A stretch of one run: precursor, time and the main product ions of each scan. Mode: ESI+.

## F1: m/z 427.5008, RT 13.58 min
409.280[10000], 410.289[4631], 408.248[2164], 381.282[2067], 339.224[1553], 411.251[1322], 380.318[1227], 367.283[1033], 391.416[991], 425.487[973], 201.256[968], 379.285[942], 301.081[915], 285.076[894], 215.124[870], 309.301[773], 407.090[727], 297.066[722], 299.243[711], 295.122[710], 160.958[707], 382.214[697], 407.249[677], 302.143[645], 392.283[599], 415.166[580], 254.105[574], 341.288[570], 340.245[560], 283.114[552], 172.043[540], 162.047[538], 188.930[537], 315.114[531], 408.674[521], 317.228[518]

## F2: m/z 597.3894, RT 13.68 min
581.302[10000], 579.294[9360], 577.363[8896], 578.433[6460], 580.301[5430], 539.082[4270], 555.085[4146], 245.148[4075], 469.322[4006], 595.279[3928], 578.218[3667], 549.142[3474], 499.180[3354], 524.316[3281], 455.158[3254], 538.135[3225], 415.296[3140], 561.482[2961], 337.200[2717], 483.180[2695], 533.200[2693], 562.190[2490], 568.495[2439], 580.595[2433], 283.145[2384], 263.171[2375], 305.087[2322], 587.701[2300], 465.345[2280], 443.156[2194], 371.117[2191], 427.246[2145], 473.166[2145], 331.272[2070], 461.699[2061], 548.220[2056]

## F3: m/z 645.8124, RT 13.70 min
333.166[10000], 351.126[5410], 441.265[4392], 585.328[4226], 291.120[3557], 591.341[2820], 335.167[2181], 385.169[1674], 329.193[1625], 627.326[1300], 529.314[1282], 334.151[1261], 347.142[1226], 586.337[1128], 352.213[987], 235.036[862], 609.383[734], 292.211[670], 629.299[634], 628.404[539], 531.240[531], 599.304[523], 626.357[501], 535.244[431], 415.178[414], 423.224[407]

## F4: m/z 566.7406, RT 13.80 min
387.216[10000], 341.309[6772], 387.730[5356], 388.216[3081], 342.351[1672], 388.687[1572], 385.765[984], 389.165[822], 386.263[698], 507.233[685], 415.266[572], 548.440[423], 360.055[413]

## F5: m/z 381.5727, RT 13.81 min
339.127[10000], 337.398[4099], 283.136[3987], 299.084[3628], 363.241[3540], 320.928[2793], 362.132[2712], 366.162[2360], 213.080[2325], 148.992[2166], 331.210[2085], 282.881[2079], 232.898[2062], 338.303[1951], 257.147[1902], 294.272[1809], 133.084[1785], 158.959[1744], 348.087[1542], 357.193[1541], 161.146[1415], 230.991[1385], 270.897[1283], 241.053[1261], 320.022[1196], 246.241[1191], 277.178[1182], 370.241[1169], 221.147[1020], 359.835[997], 273.115[917], 186.021[879], 240.209[851], 153.053[693], 364.215[679], 123.022[667]

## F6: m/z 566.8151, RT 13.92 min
551.386[10000], 548.495[6353], 549.338[1538], 327.175[1366], 357.138[945], 549.564[904], 507.356[852], 388.224[638], 387.711[582], 313.101[514], 221.077[457], 547.331[450], 388.729[412]

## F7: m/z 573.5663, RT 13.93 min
557.408[10000], 555.394[8882], 539.115[4956], 425.387[3706], 554.323[3684], 165.022[3569], 504.272[3416], 294.892[3176], 439.120[2993], 269.174[2954], 272.147[2854], 236.128[2639], 538.273[2568], 313.116[2404], 333.024[2260], 309.209[2203], 411.219[2184], 395.741[2167], 505.772[2135], 341.181[2114], 542.209[2102], 556.425[2101], 350.178[1978], 527.216[1970], 416.430[1947], 400.244[1918], 326.992[1898], 502.411[1891], 558.522[1884], 349.141[1876], 476.459[1796], 296.069[1766], 526.279[1670], 331.240[1653], 521.053[1625], 433.253[1606]

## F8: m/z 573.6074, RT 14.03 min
557.354[10000], 555.365[8350], 538.419[7520], 411.300[6177], 556.441[5942], 536.365[5913], 554.350[5791], 277.217[4285], 337.164[4270], 377.201[3872], 511.335[3438], 501.334[3406], 392.300[3271], 473.361[3015], 283.194[3005], 300.058[2974], 446.173[2686], 425.341[2583], 276.220[2407], 540.524[2338], 234.906[2231], 564.272[2205], 529.091[2190], 336.223[2179], 404.300[2164], 275.151[2159], 487.148[2092], 528.405[2028], 396.215[1986], 393.157[1985], 461.360[1974], 357.430[1877], 503.355[1846], 535.323[1779], 379.022[1771], 463.248[1754]

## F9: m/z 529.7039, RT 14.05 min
510.406[10000], 512.327[9297], 483.202[8887], 485.219[6304], 511.313[6050], 221.032[4988], 471.276[4727], 419.265[4717], 265.205[4475], 512.498[3872], 510.068[3567], 391.191[3435], 417.294[3228], 510.894[2900], 323.173[2869], 387.152[2769], 456.188[2756], 484.301[2744], 251.123[2607], 513.464[2603], 507.763[2416], 282.112[2388], 283.255[2369], 521.743[2366], 465.389[2249], 284.332[2241], 333.170[2228], 469.236[2225], 273.131[2222], 493.547[2142], 495.395[2133], 488.207[2124], 487.171[2118], 488.760[2085], 449.022[2079], 300.053[2063]

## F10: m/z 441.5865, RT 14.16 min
423.311[10000], 422.295[7769], 424.320[5166], 315.167[4832], 345.225[3867], 235.081[2913], 227.167[2651], 357.165[2507], 346.201[2454], 189.157[2452], 395.380[2452], 229.145[2355], 425.245[2330], 215.130[2213], 261.166[2202], 216.124[2166], 185.105[2096], 271.130[2002], 355.145[1985], 331.211[1941], 233.150[1910], 377.358[1869], 161.128[1785], 159.129[1757], 406.133[1732], 287.135[1681], 283.178[1659], 135.078[1658], 394.353[1658], 217.158[1653], 341.145[1637], 147.043[1577], 385.227[1547], 421.278[1534], 239.168[1387], 285.201[1379]

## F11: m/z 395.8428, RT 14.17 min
377.298[10000], 311.193[8833], 269.157[3293], 378.330[3137], 325.192[2410], 376.271[2158], 307.170[2087], 251.152[1899], 227.180[1511], 297.161[1379], 312.153[1326], 267.236[1284], 241.133[1273], 294.188[1259], 255.144[1232], 283.104[1107], 293.210[1064], 308.113[956], 354.221[875], 299.199[812], 323.154[765], 254.108[759], 242.233[724], 159.063[720], 215.148[675], 187.062[663], 201.171[642], 189.121[618], 195.049[607], 268.209[606], 270.176[591], 145.137[580], 271.115[571], 175.116[568], 185.171[565], 285.323[541]

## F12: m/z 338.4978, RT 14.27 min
134.099[10000], 267.145[6250], 266.127[3452], 268.153[1821], 226.061[1016], 135.107[970], 169.107[829], 284.103[465], 282.210[456], 283.123[430]

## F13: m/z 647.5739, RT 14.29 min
441.247[10000], 591.349[6597], 385.186[3979], 442.302[3667], 291.101[2864], 592.297[2544], 329.136[2451], 645.438[2335], 347.160[1219], 535.243[1004], 348.158[913], 234.984[894], 333.164[875], 629.371[854], 367.112[798], 443.223[710], 236.073[677], 386.073[665], 479.280[662], 292.070[637], 423.099[622], 351.212[599], 577.737[585], 627.283[537], 310.984[528], 189.155[490], 369.138[463], 637.299[461], 334.145[440], 430.280[424], 403.187[410], 285.272[406]

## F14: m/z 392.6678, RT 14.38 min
148.991[10000], 279.016[3691], 281.092[2556], 166.991[2388], 113.106[1460], 260.114[1158], 260.942[934], 150.009[803], 261.807[609]

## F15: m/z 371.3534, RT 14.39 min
129.031[10000], 147.039[7407], 259.068[7231], 240.966[3806], 111.102[3625], 259.794[624], 129.969[461]

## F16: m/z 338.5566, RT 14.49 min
303.237[10000], 321.255[8140], 304.249[2036], 322.209[1478], 149.078[1295], 135.150[1246], 177.095[1039], 123.166[740], 191.161[699], 125.124[646], 121.090[634], 139.070[630], 163.141[619], 109.127[612], 212.085[603], 111.047[564], 207.146[535], 240.209[505], 151.062[463], 198.159[447], 219.196[443], 247.268[436], 226.252[434], 193.120[432], 255.164[432], 296.328[406]

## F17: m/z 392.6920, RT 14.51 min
149.022[10000], 279.066[3020], 166.967[2705], 281.103[1713], 149.950[1564], 268.173[1400], 375.314[654], 289.102[604], 112.947[473], 280.027[464], 373.285[437], 260.806[435], 195.155[415]

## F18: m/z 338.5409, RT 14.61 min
303.281[10000], 321.288[9351], 304.295[2397], 322.298[2137], 135.123[1399], 177.150[861], 163.112[799], 149.150[784], 121.130[773], 240.268[742], 111.108[739], 254.271[736], 282.196[681], 205.161[651], 123.100[633], 137.158[625], 226.211[609], 191.106[609], 247.260[516], 109.111[508], 165.172[448], 198.171[444], 170.127[442], 233.136[430]

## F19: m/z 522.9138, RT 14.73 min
270.328[10000], 298.309[9731], 299.338[2786], 271.330[1453], 465.331[905], 349.209[443]

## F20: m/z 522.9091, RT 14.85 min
270.305[10000], 271.256[1685], 505.293[1599], 465.319[1578], 504.391[1249], 420.429[1238], 482.191[1083], 461.178[1036], 393.211[1028], 353.127[1012], 478.182[1008], 506.385[942], 503.166[929], 459.339[850], 464.098[828], 435.186[820], 441.181[798], 476.372[775], 463.389[732], 447.178[731], 409.322[653], 503.840[650], 505.968[627], 349.147[613], 181.178[606], 205.215[598], 265.266[577], 413.024[539], 352.022[538], 230.272[532], 281.241[506], 394.240[501], 341.203[487], 268.316[464], 437.714[461], 408.296[432]

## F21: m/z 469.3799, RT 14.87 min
327.102[10000], 339.157[8232], 300.206[7710], 450.213[6807], 449.209[6343], 451.002[6206], 300.689[6108], 467.392[6094], 451.285[6084], 311.215[5742], 341.161[5483], 452.090[5229], 197.077[4968], 202.140[4688], 400.284[4614], 391.329[4597], 411.074[4463], 437.314[4263], 452.385[4163], 337.105[4097], 434.240[3945], 392.240[3835], 283.176[3760], 335.178[3740], 413.260[3635], 427.233[3506], 281.107[3481], 419.360[3474], 420.153[3474], 265.176[3442], 407.228[3411], 241.071[3315], 438.285[3071], 277.019[3049], 239.040[3013], 423.377[2991]

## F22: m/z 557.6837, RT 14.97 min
431.098[10000], 540.527[9009], 539.204[7300], 305.147[4534], 373.284[4390], 539.328[2603], 471.234[2083], 430.178[2061], 549.116[2046], 538.459[1954], 390.147[1921], 539.589[1895], 540.057[1849], 358.334[1694], 192.178[1617], 391.210[1617], 293.053[1592], 465.928[1572], 462.147[1564], 455.117[1543], 459.244[1541], 182.867[1527], 344.116[1497], 528.366[1444], 403.147[1333], 447.178[1331], 525.240[1256], 278.213[1180], 485.272[1160], 206.991[1140], 384.147[1088], 496.179[1078], 277.091[1064], 244.991[1060], 330.303[1055], 403.404[1012]

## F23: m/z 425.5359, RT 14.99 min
405.342[10000], 407.345[7954], 365.232[6299], 393.261[6201], 408.441[5640], 211.053[4600], 167.072[3604], 406.241[2993], 311.265[2830], 375.213[2600], 394.237[2581], 239.091[2520], 337.239[2279], 310.962[2206], 223.074[2198], 381.147[2058], 402.403[2036], 301.016[2019], 293.022[1868], 265.027[1863], 250.984[1792], 367.235[1750], 269.053[1726], 231.096[1719], 385.368[1653], 326.235[1632], 253.239[1604], 163.180[1580], 215.962[1554], 333.189[1405], 239.983[1403], 212.140[1392], 339.337[1300], 404.433[1290], 211.254[1262], 251.165[1252]

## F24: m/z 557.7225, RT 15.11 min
540.418[10000], 539.315[9531], 521.470[6411], 423.275[5742], 371.234[5518], 500.335[3992], 431.231[3689], 485.205[3552], 513.356[3362], 375.249[3213], 538.340[2961], 489.318[2913], 377.074[2781], 319.191[2717], 360.273[2583], 499.150[2466], 277.156[2461], 522.408[2416], 372.143[2362], 386.362[2305], 212.210[2277], 482.316[2224], 221.007[2207], 541.515[2202], 263.089[2192], 477.393[2174], 478.261[2148], 486.462[2115], 523.337[2062], 457.117[2023], 289.079[2004], 327.272[1909], 387.076[1903], 391.227[1855], 311.179[1851], 242.974[1812]

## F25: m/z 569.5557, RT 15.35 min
313.145[10000], 271.134[2898], 312.285[2676], 255.082[2668], 552.422[973], 535.303[831], 314.124[822], 533.348[688], 553.311[627], 525.233[623], 272.089[585], 441.292[517], 265.150[495], 371.157[440]

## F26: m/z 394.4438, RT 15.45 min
134.104[10000], 323.223[3752], 322.234[3035], 135.101[1044], 282.209[942], 324.208[846]

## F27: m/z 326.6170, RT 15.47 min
186.229[10000], 184.168[750], 276.116[524]

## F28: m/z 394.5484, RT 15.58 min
134.099[10000], 268.095[4768], 323.255[3982], 322.181[2200], 269.109[1345], 135.087[1125], 335.197[1036], 282.125[900], 324.181[632], 375.367[585], 267.083[552], 309.162[529], 251.142[475], 199.119[418]

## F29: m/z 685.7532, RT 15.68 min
615.472[10000], 515.312[4055], 650.495[2861], 679.523[2778], 660.897[2761], 681.148[2637], 429.270[2544], 439.272[2264], 271.991[2201], 683.397[2155], 207.178[1957], 640.372[1843], 604.303[1824], 672.837[1676], 616.444[1631], 681.491[1627], 657.398[1556], 664.572[1509], 466.209[1483], 398.431[1394], 669.869[1373], 631.334[1361], 617.680[1323], 633.366[1287], 441.272[1267], 365.147[1261], 489.397[1249], 514.305[1154], 378.241[1127], 573.295[1120], 642.225[1071], 631.461[1006], 667.437[1003], 669.556[1003], 507.459[989], 665.037[985]

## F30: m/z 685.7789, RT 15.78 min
515.356[10000], 615.403[5396], 429.335[5244], 616.399[4473], 621.376[3694], 667.314[3677], 669.385[3464], 683.393[3264], 616.565[3201], 668.458[2512], 647.273[2218], 649.169[2039], 621.853[2007], 640.207[1901], 337.151[1873], 387.250[1805], 513.058[1804], 430.184[1747], 611.261[1481], 427.116[1390], 427.307[1215], 359.303[1201], 648.334[1177], 543.537[1162], 195.173[1082], 553.178[1049], 531.241[1042], 611.929[989], 633.398[954], 538.460[950], 612.395[905], 617.397[896], 665.650[862], 583.335[829], 666.398[828], 587.023[797]

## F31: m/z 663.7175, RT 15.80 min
607.311[10000], 551.286[7246], 552.255[3135], 608.270[3013], 495.247[2401], 496.234[1611], 553.267[666]

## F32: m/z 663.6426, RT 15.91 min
607.285[10000], 551.269[7871], 552.266[3787], 608.301[2712], 495.236[2686], 496.247[1514], 489.329[1361], 549.308[1011], 336.205[998], 553.280[773], 503.328[773], 405.199[754], 449.218[583], 661.397[528], 490.446[522], 550.280[475]

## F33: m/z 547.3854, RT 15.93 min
349.160[10000], 545.380[8198], 235.110[6187], 291.112[5308], 529.292[3542], 350.172[2416], 528.399[2324], 313.230[2148], 292.216[2117], 527.392[2075], 530.419[1859], 343.207[1594], 393.110[1191], 335.138[1168], 403.259[1158], 462.244[1154], 489.362[1130], 303.106[930], 502.291[877], 347.154[764], 231.147[754], 500.255[733], 462.466[715], 485.403[709], 439.303[700], 531.258[693], 341.072[687], 214.084[684], 317.196[682], 379.080[662], 373.208[657], 319.336[654], 503.184[647], 199.235[642], 421.327[617], 190.977[614]

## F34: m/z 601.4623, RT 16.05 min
599.432[10000], 349.168[7598], 459.410[1661], 350.150[1251], 545.381[978], 245.192[426], 403.209[420], 583.419[413]

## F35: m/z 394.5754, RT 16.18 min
134.088[10000], 323.239[6152], 322.236[3523], 282.177[3367], 268.145[2983], 377.327[2361], 269.170[1395], 375.278[1372], 135.075[1293], 311.132[1282], 267.219[1272], 130.142[1000], 376.331[995], 253.153[974], 249.148[923], 324.266[851], 283.179[787], 335.245[763], 348.239[728], 293.202[712], 251.126[689], 252.177[564], 195.160[551], 295.198[525], 325.189[505], 281.134[471], 215.131[443], 198.136[415], 170.066[411]

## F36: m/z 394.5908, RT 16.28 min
134.100[10000], 323.206[3074], 268.102[2859], 377.256[2510], 282.203[2123], 322.253[2006], 269.119[1495], 375.269[1224], 324.237[1122], 348.258[1058], 335.175[984], 249.123[854], 251.089[816], 135.117[770], 211.069[753], 283.214[671], 308.167[652], 197.018[570], 239.147[566], 252.185[566], 349.235[562], 311.136[555], 267.124[543], 181.132[511], 155.107[478], 277.226[452], 291.121[440], 195.103[437], 297.255[426], 293.118[415]

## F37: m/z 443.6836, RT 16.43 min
261.046[10000], 426.300[8198], 427.270[5171], 425.349[4553], 161.170[4509], 262.035[3931], 414.379[3848], 177.000[3242], 189.161[3232], 399.258[3208], 357.104[2856], 270.934[2778], 374.247[2751], 271.186[2583], 424.059[2229], 316.159[2183], 315.056[2145], 387.210[2112], 322.991[2073], 185.081[1934], 371.140[1930], 279.085[1927], 275.831[1890], 320.172[1833], 288.919[1749], 436.053[1741], 395.459[1710], 380.803[1691], 300.149[1681], 353.022[1606], 418.241[1597], 427.425[1562], 239.022[1552], 372.177[1532], 245.147[1510], 428.490[1436]

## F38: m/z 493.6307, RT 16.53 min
381.239[10000], 382.245[2350], 269.125[1470]

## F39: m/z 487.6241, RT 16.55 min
305.036[10000], 471.249[6338], 315.019[3325], 470.238[3091], 469.249[2505], 439.427[2391], 338.682[2328], 431.211[2227], 306.134[2194], 441.195[2007], 459.186[1897], 395.210[1860], 287.138[1709], 442.439[1708], 233.117[1677], 261.190[1674], 163.043[1649], 440.492[1647], 326.240[1537], 405.410[1519], 217.096[1465], 358.844[1447], 426.491[1443], 470.688[1432], 397.390[1409], 303.897[1394], 386.022[1379], 468.423[1361], 332.196[1355], 468.782[1348], 347.397[1309], 414.210[1255], 399.241[1239], 317.096[1235], 291.239[1229], 464.929[1204]

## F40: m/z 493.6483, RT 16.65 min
381.255[10000], 382.237[1907], 269.113[1375]

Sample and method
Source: Fungi
Acquired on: amaZon X
Preparation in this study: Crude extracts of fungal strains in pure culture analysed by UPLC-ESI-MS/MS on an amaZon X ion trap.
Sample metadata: setting: root endosphere isolate; method: UPLC-ESI-MS/MS, amaZon X; material: crude extract of pure fungal culture
Study: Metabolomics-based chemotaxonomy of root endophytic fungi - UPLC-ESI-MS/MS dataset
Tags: Endophytes, Fungi
